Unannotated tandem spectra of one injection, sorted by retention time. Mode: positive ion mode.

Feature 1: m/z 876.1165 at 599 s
87.041 : 13,
506.238 : 14,
593.275 : 21,
594.288 : 39,
597.408 : 11,
821.663 : 15,
849.591 : 13,
856.095 : 28,
872.408 : 12,
872.487 : 11,
872.578 : 100,
873.082 : 73,
873.584 : 56,
873.664 : 23,
873.747 : 12,
874.100 : 39,
874.603 : 14,
876.123 : 50

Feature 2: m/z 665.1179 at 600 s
81.031 : 38,
87.044 : 83,
115.076 : 48,
117.091 : 100,
175.134 : 79,
200.119 : 32,
244.164 : 75,
247.830 : 73,
287.191 : 46,
305.869 : 37,
325.222 : 29,
337.108 : 29,
344.906 : 29,
380.245 : 33,
389.250 : 34,
621.421 : 75,
661.472 : 36,
663.457 : 48

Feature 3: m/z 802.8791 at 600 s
87.043 : 38,
101.070 : 11,
115.076 : 13,
295.873 : 12,
440.275 : 11,
552.377 : 11,
783.534 : 26,
783.840 : 16,
783.889 : 14,
784.204 : 21,
784.549 : 23,
799.223 : 23,
799.564 : 15,
799.602 : 17,
800.559 : 31,
800.875 : 33,
801.228 : 29,
802.868 : 100

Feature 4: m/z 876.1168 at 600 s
337.115 : 16,
533.255 : 15,
534.250 : 22,
559.514 : 23,
593.270 : 30,
594.281 : 46,
791.540 : 17,
826.546 : 14,
850.066 : 19,
855.595 : 22,
856.097 : 21,
872.582 : 78,
873.074 : 100,
873.588 : 90,
873.670 : 15,
874.114 : 40,
874.601 : 59,
876.113 : 71

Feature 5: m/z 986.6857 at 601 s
81.030 : 13,
87.044 : 82,
115.075 : 15,
337.111 : 13,
371.239 : 15,
417.243 : 16,
621.422 : 21,
680.462 : 14,
737.504 : 16,
795.557 : 16,
965.650 : 31,
966.161 : 54,
966.659 : 29,
983.699 : 18,
983.963 : 15,
984.200 : 27,
984.736 : 17,
986.691 : 100

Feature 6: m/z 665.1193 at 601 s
81.030 : 64,
87.043 : 96,
117.091 : 92,
175.133 : 88,
186.126 : 100,
247.833 : 55,
267.179 : 40,
305.874 : 49,
331.215 : 41,
389.252 : 44,
409.274 : 47,
429.280 : 37,
438.285 : 50,
496.342 : 40,
621.417 : 79,
661.456 : 55,
663.460 : 58,
665.121 : 59

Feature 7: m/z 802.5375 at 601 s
87.042 : 9,
115.074 : 7,
117.089 : 8,
159.140 : 6,
203.124 : 7,
341.194 : 7,
783.532 : 12,
783.865 : 15,
784.207 : 10,
784.559 : 13,
799.528 : 7,
799.603 : 6,
799.718 : 8,
799.935 : 8,
800.058 : 10,
800.551 : 39,
800.882 : 32,
802.543 : 100

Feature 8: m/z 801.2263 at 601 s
81.029 : 44,
87.043 : 100,
99.078 : 46,
159.143 : 36,
258.167 : 40,
337.097 : 67,
429.273 : 55,
473.328 : 38,
516.866 : 32,
684.468 : 37,
748.529 : 42,
783.543 : 94,
783.865 : 53,
786.868 : 41,
797.279 : 37,
798.615 : 37,
799.589 : 92,
801.229 : 68

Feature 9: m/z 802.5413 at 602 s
87.043 : 16,
229.140 : 10,
332.902 : 6,
337.113 : 8,
417.250 : 7,
467.306 : 6,
504.682 : 8,
783.880 : 19,
784.218 : 8,
799.468 : 7,
799.523 : 6,
799.591 : 9,
799.644 : 7,
800.035 : 11,
800.540 : 31,
800.659 : 8,
800.895 : 42,
802.543 : 100

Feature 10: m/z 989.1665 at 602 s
87.044 : 9,
175.133 : 3,
200.120 : 2,
203.126 : 3,
337.107 : 2,
679.464 : 2,
795.544 : 2,
853.586 : 2,
965.673 : 5,
966.166 : 6,
966.614 : 2,
966.667 : 4,
985.674 : 2,
986.187 : 22,
986.687 : 29,
987.198 : 21,
987.606 : 2,
989.164 : 100

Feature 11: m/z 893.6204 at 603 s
164.113 : 9,
365.228 : 7,
385.246 : 8,
415.270 : 7,
535.869 : 8,
656.961 : 8,
783.491 : 7,
783.896 : 7,
784.212 : 15,
815.042 : 16,
841.586 : 7,
855.981 : 8,
890.002 : 9,
890.733 : 8,
891.127 : 21,
891.453 : 10,
891.658 : 25,
893.619 : 100

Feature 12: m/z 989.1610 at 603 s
81.031 : 2,
87.044 : 5,
117.092 : 4,
203.126 : 2,
365.132 : 2,
679.463 : 2,
965.656 : 4,
966.161 : 5,
966.674 : 4,
978.696 : 2,
985.213 : 2,
985.661 : 2,
986.087 : 2,
986.187 : 23,
986.546 : 2,
986.686 : 32,
987.196 : 24,
989.164 : 100

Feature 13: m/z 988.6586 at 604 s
87.044 : 3,
117.090 : 4,
175.139 : 2,
203.126 : 3,
389.257 : 2,
649.416 : 3,
679.463 : 3,
737.514 : 3,
738.514 : 4,
795.540 : 4,
965.652 : 6,
966.158 : 11,
966.512 : 3,
966.667 : 7,
986.181 : 20,
986.383 : 3,
986.691 : 20,
988.659 : 100

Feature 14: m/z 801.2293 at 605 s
87.044 : 99,
99.079 : 31,
117.094 : 72,
175.131 : 54,
229.141 : 33,
319.205 : 34,
337.103 : 41,
495.323 : 34,
554.366 : 32,
640.398 : 32,
758.049 : 34,
783.080 : 32,
783.877 : 57,
797.645 : 32,
798.568 : 34,
798.923 : 47,
799.541 : 100,
799.612 : 51

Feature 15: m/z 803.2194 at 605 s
81.030 : 12,
87.044 : 18,
99.079 : 8,
145.084 : 10,
157.124 : 8,
261.166 : 9,
337.108 : 12,
783.532 : 15,
783.870 : 12,
784.217 : 11,
799.225 : 9,
799.566 : 17,
800.558 : 46,
800.889 : 46,
801.224 : 54,
801.456 : 8,
801.569 : 41,
803.217 : 100

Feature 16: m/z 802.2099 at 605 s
87.045 : 11,
117.091 : 12,
258.162 : 5,
351.219 : 6,
744.831 : 6,
765.508 : 6,
783.857 : 5,
784.208 : 10,
784.544 : 6,
784.884 : 5,
798.598 : 5,
799.240 : 9,
799.551 : 10,
799.653 : 8,
799.909 : 6,
800.551 : 17,
800.627 : 5,
802.207 : 100

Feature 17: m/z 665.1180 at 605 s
87.045 : 100,
101.095 : 47,
117.090 : 80,
186.123 : 61,
215.144 : 43,
258.164 : 52,
267.179 : 65,
273.190 : 65,
325.218 : 35,
344.908 : 46,
365.139 : 36,
409.264 : 40,
439.204 : 38,
447.299 : 39,
505.341 : 51,
621.425 : 39,
661.448 : 59,
663.470 : 86

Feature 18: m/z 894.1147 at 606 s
117.088 : 5,
203.137 : 5,
215.162 : 5,
307.285 : 7,
440.295 : 5,
783.883 : 6,
790.110 : 5,
841.934 : 17,
888.202 : 5,
890.674 : 7,
890.987 : 5,
891.151 : 12,
891.650 : 19,
891.722 : 7,
892.158 : 6,
892.268 : 5,
892.369 : 6,
894.122 : 100

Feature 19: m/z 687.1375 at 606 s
81.032 : 26,
117.093 : 10,
146.104 : 7,
157.121 : 12,
215.149 : 9,
248.166 : 9,
273.695 : 10,
329.194 : 8,
337.106 : 9,
377.333 : 8,
430.298 : 9,
517.297 : 7,
667.458 : 7,
667.794 : 14,
684.492 : 9,
685.148 : 17,
685.435 : 100,
687.138 : 64

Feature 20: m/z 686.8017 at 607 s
87.046 : 8,
101.057 : 7,
117.090 : 14,
186.125 : 14,
233.179 : 9,
273.191 : 7,
302.714 : 9,
337.097 : 10,
643.450 : 9,
667.451 : 8,
683.438 : 10,
683.937 : 7,
684.447 : 7,
684.505 : 10,
684.585 : 7,
684.805 : 7,
685.144 : 13,
686.807 : 100

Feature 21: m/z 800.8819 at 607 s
87.045 : 61,
117.092 : 31,
200.125 : 28,
203.129 : 29,
215.145 : 28,
301.217 : 23,
365.138 : 25,
365.176 : 20,
409.265 : 22,
447.295 : 20,
738.500 : 24,
783.553 : 18,
783.867 : 18,
795.547 : 19,
797.635 : 19,
798.899 : 19,
799.233 : 34,
800.892 : 100

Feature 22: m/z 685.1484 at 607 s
175.132 : 98,
244.008 : 51,
257.167 : 88,
261.173 : 63,
267.179 : 81,
313.200 : 50,
337.105 : 90,
338.112 : 81,
368.153 : 56,
486.310 : 55,
515.258 : 50,
545.375 : 64,
621.410 : 78,
665.493 : 53,
683.435 : 75,
683.508 : 100,
683.553 : 78,
685.148 : 100

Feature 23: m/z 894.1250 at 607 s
190.895 : 5,
233.171 : 6,
337.106 : 12,
439.660 : 4,
599.253 : 4,
613.391 : 4,
613.410 : 5,
783.526 : 6,
815.039 : 6,
841.573 : 5,
887.399 : 5,
890.634 : 4,
891.147 : 8,
891.648 : 15,
892.103 : 6,
892.407 : 4,
892.599 : 9,
894.123 : 100

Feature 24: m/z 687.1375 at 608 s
87.043 : 5,
101.095 : 5,
117.091 : 11,
233.167 : 5,
273.189 : 8,
287.185 : 5,
306.202 : 6,
337.101 : 9,
667.453 : 6,
679.799 : 5,
684.447 : 5,
684.489 : 8,
684.613 : 7,
684.796 : 7,
685.356 : 5,
685.435 : 53,
685.591 : 5,
687.135 : 100

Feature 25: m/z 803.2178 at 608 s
87.044 : 19,
117.093 : 9,
233.169 : 8,
331.218 : 6,
352.256 : 6,
427.269 : 5,
505.333 : 8,
737.495 : 9,
765.510 : 5,
783.542 : 9,
783.870 : 11,
784.544 : 6,
787.201 : 5,
800.563 : 28,
800.892 : 19,
801.224 : 30,
801.566 : 23,
803.217 : 100

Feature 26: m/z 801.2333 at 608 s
87.042 : 47,
115.076 : 20,
117.089 : 21,
203.123 : 20,
233.177 : 30,
381.266 : 19,
447.297 : 28,
680.979 : 18,
737.498 : 26,
777.537 : 25,
783.539 : 26,
783.883 : 18,
787.527 : 18,
795.541 : 21,
799.237 : 23,
799.555 : 39,
799.607 : 41,
801.224 : 100

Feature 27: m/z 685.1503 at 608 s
88.049 : 34,
101.076 : 38,
117.094 : 77,
121.060 : 34,
186.123 : 100,
215.149 : 80,
233.185 : 43,
244.163 : 57,
291.234 : 39,
305.202 : 74,
337.104 : 87,
365.131 : 44,
366.141 : 52,
369.894 : 36,
389.268 : 34,
679.471 : 46,
683.448 : 77,
685.152 : 34

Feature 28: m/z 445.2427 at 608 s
90.975 : 3,
162.994 : 2,
197.079 : 2,
210.873 : 3,
231.040 : 4,
262.972 : 2,
290.990 : 3,
291.121 : 2,
305.060 : 3,
337.104 : 3,
390.178 : 3,
399.236 : 4,
400.239 : 4,
401.804 : 2,
411.029 : 3,
427.217 : 2,
443.334 : 36,
445.238 : 100

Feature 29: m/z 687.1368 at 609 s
87.044 : 7,
115.081 : 6,
186.128 : 16,
206.141 : 7,
244.168 : 5,
305.871 : 5,
371.243 : 5,
447.297 : 5,
563.378 : 7,
667.464 : 12,
683.455 : 5,
684.452 : 4,
684.505 : 5,
684.793 : 5,
684.956 : 4,
685.146 : 4,
685.441 : 69,
687.143 : 100

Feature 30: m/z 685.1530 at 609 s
87.044 : 27,
117.093 : 100,
176.131 : 35,
186.124 : 37,
215.147 : 68,
262.156 : 31,
267.172 : 31,
337.104 : 27,
363.914 : 45,
365.137 : 33,
366.136 : 45,
367.149 : 36,
447.297 : 55,
505.352 : 35,
512.339 : 25,
617.015 : 26,
682.631 : 35,
683.440 : 61

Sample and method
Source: Homo sapiens
Acquired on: maXis
Run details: material: feces
Study: Danone fermentation study
Keywords: fecal, fermentation, fermented foods
